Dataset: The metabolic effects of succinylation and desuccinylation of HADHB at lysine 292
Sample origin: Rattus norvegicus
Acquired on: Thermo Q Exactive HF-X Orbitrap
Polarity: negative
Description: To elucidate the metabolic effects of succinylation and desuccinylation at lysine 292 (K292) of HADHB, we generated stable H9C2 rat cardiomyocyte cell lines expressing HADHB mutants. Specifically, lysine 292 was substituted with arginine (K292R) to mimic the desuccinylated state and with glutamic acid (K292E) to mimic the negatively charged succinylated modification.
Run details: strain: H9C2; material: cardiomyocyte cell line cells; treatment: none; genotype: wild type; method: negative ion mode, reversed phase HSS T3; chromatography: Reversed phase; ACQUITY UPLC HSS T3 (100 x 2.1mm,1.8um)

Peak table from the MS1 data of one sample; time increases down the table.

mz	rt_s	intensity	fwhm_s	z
217.0286	165	6.0e5	31	-
182.0452	165	5.3e5	11	-
189.0765	165	5.1e5	16	-
218.1029	166	4.1e6	13	-
187.0608	166	6.7e5	23	-
793.2994	166	6.1e5	5	-
165.0187	167	6.2e6	12	-
102.0267	167	1.2e6	139	-
198.9747	167	7.8e5	47	-
110.0235	167	7.7e5	15	-
422.1072	167	6.0e5	10	-
329.1230	168	6.7e5	6	-
208.9300	168	1.1e6	56	-
495.1796	168	5.6e5	6	-
213.1860	168	4.7e5	3	-
405.1521	169	9.0e5	15	-
242.0795	169	7.0e5	49	-
230.1030	169	5.3e5	8	-
152.8830	169	5.2e5	11	-
273.1271	170	2.1e6	5	-
260.9760	170	1.6e6	62	-
579.0244	170	6.0e5	40	-
238.0942	170	5.3e5	20	-
242.1754	170	5.2e5	14	-
157.0499	171	1.7e6	17	-
196.0103	171	8.6e5	8	-
106.0398	171	3.3e6	5	-
136.0987	171	5.2e5	38	-
110.0351	171	4.8e5	11	-
404.1483	172	5.3e6	13	-
137.0233	172	4.0e6	11	1
320.1240	172	1.4e6	8	-
93.0336	172	7.9e5	8	-
422.1589	172	7.4e5	16	-
240.4845	172	5.1e5	14	-
611.1442	172	4.6e5	14	-
188.0381	173	1.3e6	8	-
426.1305	173	7.5e5	12	-
243.1708	174	8.1e5	5	-
328.0582	174	7.5e5	23	-
332.1247	174	7.1e5	6	-
115.0025	174	6.4e5	54	-
129.0657	174	7.5e5	9	-
282.9560	174	6.7e5	7	-
170.0439	174	4.5e5	36	-
388.1058	175	1.1e6	6	-
172.9906	175	1.1e6	10	-
119.0163	175	1.1e6	10	-
450.1056	175	6.8e5	8	-
121.0385	175	6.2e5	20	-
374.1114	175	4.8e5	5	-
232.9747	176	2.6e6	62	-
308.1399	176	8.9e5	5	-
97.0648	176	6.8e5	29	-
100.0030	176	4.9e5	38	-
152.8827	176	4.6e5	29	-
258.1347	177	4.9e5	20	-
506.9910	177	4.5e5	22	-
236.0094	177	1.7e6	7	-
260.0531	177	1.4e6	7	-
276.0274	177	8.9e5	8	-
298.0085	177	8.4e5	7	-
238.0063	177	5.8e5	6	-
134.0597	178	2.1e6	7	-
151.0388	178	1.2e6	10	-
182.1182	178	1.1e6	6	-
236.9308	178	9.7e5	32	-
282.0782	178	9.5e5	6	-
214.0272	178	6.3e5	8	-
187.0004	178	5.3e5	26	-
226.1077	178	4.6e5	5	-
260.0960	179	4.8e6	6	1
159.0649	179	4.4e6	23	-
539.1291	179	6.7e5	5	-
94.0287	179	5.3e5	44	-
158.0888	179	5.2e5	32	-
97.0396	179	5.1e5	18	-
136.9166	179	5.1e5	32	-
99.0189	179	4.5e5	11	-
784.1445	180	7.0e5	17	-
405.1888	180	5.4e5	7	-
109.0285	180	1.0e6	10	-
166.0504	180	7.0e5	40	-
210.0760	180	6.9e5	11	-
283.1183	180	6.3e5	7	-
429.2344	180	6.2e5	5	-
118.9682	181	2.9e6	65	-
171.0269	181	2.4e6	71	-
141.0549	181	1.2e6	82	-
188.0741	181	1.1e6	9	-
181.0491	181	5.5e5	20	-
184.8856	181	4.9e5	47	-
195.8101	182	5.2e5	26	-
150.8857	182	5.0e5	29	-
217.0711	182	4.9e5	24	-
252.0877	183	3.6e6	8	1
509.6743	183	1.1e6	5	2
273.0908	183	5.6e5	8	-
145.0861	183	3.7e6	9	-
491.6875	183	3.1e6	5	2
185.0447	183	6.8e5	16	-
249.0880	183	6.7e5	6	-
286.0644	183	6.6e5	10	-
454.1462	183	5.3e5	6	-
263.0776	183	5.1e5	5	-
279.2317	183	4.8e5	8	-
241.2164	184	1.8e6	143	-
984.3881	184	1.5e6	5	1
108.0444	184	9.1e5	9	-
186.1127	184	8.7e5	5	-
180.0659	184	6.2e5	29	-
136.0394	184	6.1e5	13	-
286.5217	184	6.1e5	37	-
226.0070	184	5.1e5	14	-
279.0807	184	5.0e5	9	-
225.0073	185	3.6e6	9	-
527.1634	185	7.7e5	5	-
210.9288	185	6.0e5	23	-
196.0604	185	4.9e5	22	-
225.0740	185	4.6e5	20	-
163.0392	186	2.9e6	10	1
241.1187	186	2.2e6	7	-
158.0601	186	4.8e5	11	-
303.0367	186	4.6e5	5	-
278.9942	186	1.2e6	8	-
197.0812	186	5.1e5	32	-
131.0158	186	4.9e5	5	-
612.2738	187	2.5e6	7	2
203.0916	187	7.7e5	11	-
167.0343	187	5.9e5	8	-
329.0462	188	5.3e5	6	-
236.0951	189	8.6e5	5	-
127.0004	189	5.1e5	32	-
258.9133	189	4.8e5	29	-
460.1744	189	4.7e5	8	-
158.0811	190	3.3e6	17	1
106.0399	190	2.2e6	3	-
289.0270	190	8.9e5	10	-
96.9768	190	8.8e5	4	-
473.2581	190	8.4e5	7	-
313.0732	191	8.9e5	9	-
689.3126	191	7.3e5	6	-
351.0274	191	7.1e5	11	-
79.9564	191	6.1e5	8	-
526.1837	192	4.9e5	8	-
277.1547	193	9.0e5	5	-
548.1919	193	6.9e5	11	-
294.4799	193	5.7e5	31	-
243.1232	193	4.8e5	20	-
214.0634	193	2.7e6	6	-
178.0863	193	1.4e6	6	-
216.0600	193	9.3e5	5	-
577.2935	193	6.9e5	6	-
181.0087	193	5.7e5	42	-
182.0813	194	6.0e5	13	-
282.9564	194	5.3e5	14	-
94.9894	194	5.2e5	23	-
141.0288	194	4.8e5	16	-
261.1338	194	4.6e5	11	-
401.2192	195	1.3e6	6	-
192.9577	195	6.1e5	38	-
139.0754	195	4.9e5	15	-
565.0432	195	4.7e5	8	-
501.1777	196	2.6e6	6	1
125.0234	196	1.7e6	18	-
333.1114	196	1.5e6	6	-
439.1660	196	1.4e6	8	2
136.8616	196	7.7e5	48	-
125.0598	196	5.1e5	35	-
410.5636	196	3.5e6	20	-
134.8641	196	1.6e6	65	-
149.0236	196	1.5e6	9	-
274.0700	196	1.5e6	7	-
250.0251	196	1.4e6	7	-
228.0431	196	9.9e5	6	-
593.2754	196	8.8e5	4	2
577.1741	196	6.2e5	6	-
289.0859	196	5.3e5	14	-
576.9063	196	5.1e5	9	-
118.0398	197	2.1e6	7	-
275.1027	197	1.6e6	7	1
517.2859	197	9.9e5	5	-
290.0427	197	7.7e5	6	-
312.0253	197	6.5e5	9	-
165.0546	197	4.5e5	23	-
438.6668	198	2.9e6	7	1
488.1597	198	2.1e6	8	1
199.0606	198	7.2e5	17	-
878.3379	198	6.5e5	6	-
251.0297	198	6.4e5	10	-
197.8075	198	6.1e5	30	-
229.0472	198	4.9e5	9	-
231.0807	199	2.1e6	6	-
784.1451	199	1.4e6	12	1
189.0290	199	1.1e6	8	-
595.0941	199	8.4e5	10	1
392.0730	199	5.3e5	10	-
197.0925	199	5.8e5	8	-
202.0515	199	5.4e5	13	-
314.9786	199	4.7e5	38	-
185.0812	200	3.2e6	30	1
106.0398	200	1.8e6	3	-
213.0739	200	1.8e6	10	-
241.1078	200	6.7e5	16	-
88.9870	200	4.9e5	37	-
279.2321	200	4.6e5	14	-
142.0194	201	2.8e6	74	-
193.0065	201	1.5e6	5	-
85.0649	201	9.7e5	10	-
154.0623	201	7.4e5	10	-
380.5858	201	7.1e5	11	-
165.9781	201	5.7e5	3	-
194.9877	201	5.1e5	32	-
404.5569	201	4.7e5	8	-
125.0961	201	4.6e5	14	-
268.1168	202	5.3e5	5	-
222.0896	202	4.9e5	6	-
146.9651	202	4.7e5	14	-
277.0170	202	3.2e6	9	-
391.5703	202	1.5e6	12	-
96.9765	202	8.0e5	5	-
390.0772	202	6.2e5	14	-
89.0298	202	5.8e5	39	-
468.1440	202	5.8e5	5	-
213.9632	203	4.4e6	10	1
359.1250	203	7.3e5	5	-
172.0971	204	5.3e6	8	1
227.0921	204	7.4e5	8	-
759.1808	205	3.4e6	13	1
153.0184	205	5.9e5	10	-
211.0968	205	4.8e5	19	-
380.0841	205	2.4e6	9	-
394.0695	205	2.0e6	4	-
153.0545	205	8.3e5	20	-
561.3128	205	6.6e5	6	-
781.1593	205	6.3e5	7	-
127.0137	205	6.0e5	12	-
141.0910	205	5.8e5	32	-
354.0512	205	5.7e5	3	-
338.0476	205	5.0e5	14	-
253.1066	205	4.5e5	11	-
240.1240	206	5.5e6	4	1
372.0870	206	4.0e6	4	-
234.9757	206	8.0e5	31	-
252.1032	206	6.3e5	4	-
378.0963	206	5.8e5	4	-
418.1648	206	5.5e5	4	-
310.0882	206	5.0e5	4	-
83.0241	207	2.1e6	10	-
501.1782	207	1.9e6	6	-
436.1202	207	1.5e6	13	-
201.1130	207	1.1e6	23	-
191.0554	207	5.6e5	20	-
202.1072	208	3.8e6	10	1
401.2196	208	2.1e6	6	-
182.0814	208	8.9e5	8	-
149.0458	208	8.6e5	14	-
138.0553	208	1.9e6	10	-
431.0404	208	1.7e6	16	-
587.1334	208	8.8e5	10	-
456.0901	208	8.6e5	11	-
626.2174	208	8.5e5	4	-
119.0385	208	7.0e5	5	-
146.0240	208	7.0e5	20	-
440.5232	209	1.2e6	10	-
245.0481	210	1.7e6	13	-
229.0538	210	1.2e6	10	-
451.0774	210	1.2e6	12	-
82.0162	210	1.1e6	10	-
177.0398	210	5.9e5	26	-
439.0761	211	4.4e6	6	1
117.0335	211	4.3e6	10	-
274.1281	211	3.7e6	9	-
179.0340	211	2.0e6	6	-
128.0530	211	1.9e6	8	-
493.0401	211	1.8e6	16	-
285.1035	211	1.4e6	11	-
77.0279	211	1.2e6	9	-
77.0304	211	9.0e5	12	-
91.0541	211	8.2e5	5	-
108.9009	211	5.7e5	53	-
307.1526	211	4.3e6	11	-
462.1896	211	1.8e6	8	-
288.1271	211	1.5e6	4	-
305.7065	211	1.2e6	6	-
172.1418	211	1.2e6	9	-
141.0226	211	7.5e5	9	-
87.7772	211	5.2e5	6	-
164.0343	212	1.4e6	8	-
158.0599	212	1.3e6	13	-
472.0632	212	1.3e6	12	-
823.1649	212	9.9e5	5	-
289.1563	212	9.5e5	7	-
87.7748	212	8.3e5	10	-
569.0367	212	7.2e5	10	-
116.0422	212	6.8e5	14	-
84.0081	212	5.7e5	62	-
171.0655	213	5.1e6	10	-
199.0967	213	4.8e6	8	-
747.1775	213	3.4e6	8	1
455.0871	213	3.3e6	14	-
167.0375	213	8.0e5	10	-
153.0549	213	5.9e5	7	-
158.1258	213	4.6e5	4	-
76.7768	214	6.4e6	10	-
387.0777	214	4.8e6	10	1
374.0864	214	4.8e6	13	-
76.7796	214	4.3e6	10	-
127.0754	214	1.8e6	8	-
270.1167	214	1.8e6	19	-
769.1584	214	1.2e6	8	-
78.1345	214	1.2e6	7	-
283.4541	214	8.2e5	28	-
117.0738	214	6.6e5	63	-
191.0553	214	6.0e5	21	-
471.0615	214	5.8e6	15	-
681.2054	214	1.2e6	9	-
465.0420	214	9.5e5	10	-
176.0713	214	9.2e5	13	-
166.0503	214	6.8e5	21	-
409.0587	215	5.0e6	15	1
433.0402	215	8.4e5	13	-
601.1478	215	7.9e5	6	-
213.1856	215	6.2e5	12	-
206.0819	216	3.1e6	7	-
375.0808	216	1.2e6	10	-
395.0705	216	9.1e5	7	-
179.0703	216	8.5e5	7	-
153.1022	216	8.2e5	4	-
184.0972	216	6.5e5	5	-
145.0608	216	6.1e5	17	-
154.0913	217	3.7e6	8	-
203.0014	217	6.5e5	7	-
434.1300	217	6.1e5	20	-
133.0129	217	5.4e5	7	-
145.0862	217	3.5e6	8	-
111.0803	217	1.3e6	10	-
195.0642	217	9.8e5	7	-
109.0395	217	6.5e5	15	-
149.0456	217	6.3e5	17	-
162.8925	217	5.7e5	20	-
165.0545	218	5.1e6	7	1
198.0813	218	1.9e6	8	-
96.9758	218	7.4e5	17	-
91.0275	218	5.7e5	30	-
201.0763	218	5.4e5	4	-
114.9325	218	5.3e5	29	-
198.9748	218	4.7e5	18	-
271.9403	219	6.5e5	7	-
801.8349	219	6.2e5	5	-
112.9982	219	5.4e5	17	-
236.0917	220	3.6e6	7	-
183.0651	220	8.8e5	10	-
434.1599	220	4.0e6	5	1
479.1602	220	2.9e6	15	1
412.0644	220	7.0e5	6	-
317.1170	220	5.8e5	7	-
96.9552	220	5.2e5	17	-
135.0442	221	6.3e6	8	1
120.0446	221	4.7e6	6	-
225.0072	221	1.1e6	5	-
180.0659	221	5.3e5	17	-
501.1423	221	4.5e5	7	-
253.0738	221	4.5e5	13	-
372.1563	222	2.4e6	7	1
153.0295	222	1.6e6	5	-
155.0009	222	1.6e6	95	-
174.9459	222	5.0e5	20	-
108.0445	222	4.8e5	11	-
155.0336	222	4.8e5	15	-
217.1071	223	8.7e5	10	-
152.0015	223	8.0e5	26	-
305.0224	223	7.8e5	28	-
208.9824	223	6.3e5	19	-
140.0344	223	5.1e5	13	-
143.0203	223	4.9e5	14	-
501.1779	223	6.0e6	5	1
857.3448	223	9.4e5	5	2
537.1590	223	8.0e5	5	-
119.0491	223	7.1e5	12	-
259.1549	223	6.7e5	8	-
215.1279	223	6.4e5	19	-
136.0156	224	6.0e6	5	-
445.6737	224	1.1e6	5	2
892.3502	224	7.5e5	5	-
423.2037	224	7.4e5	4	-
207.0114	224	5.9e5	10	-
145.0317	224	4.9e5	4	-
169.0497	224	4.6e5	17	-
298.1471	224	4.5e5	5	-
136.0393	225	1.2e6	5	-
260.9755	225	8.6e5	22	-
107.0491	225	6.6e5	11	-
102.0185	225	6.1e5	23	-
108.0206	225	6.1e5	4	-
253.2171	225	5.5e5	20	-
119.9459	225	5.1e5	17	-
108.9009	225	4.7e5	17	-
228.0691	226	1.8e6	9	-
476.1685	226	1.2e6	11	-
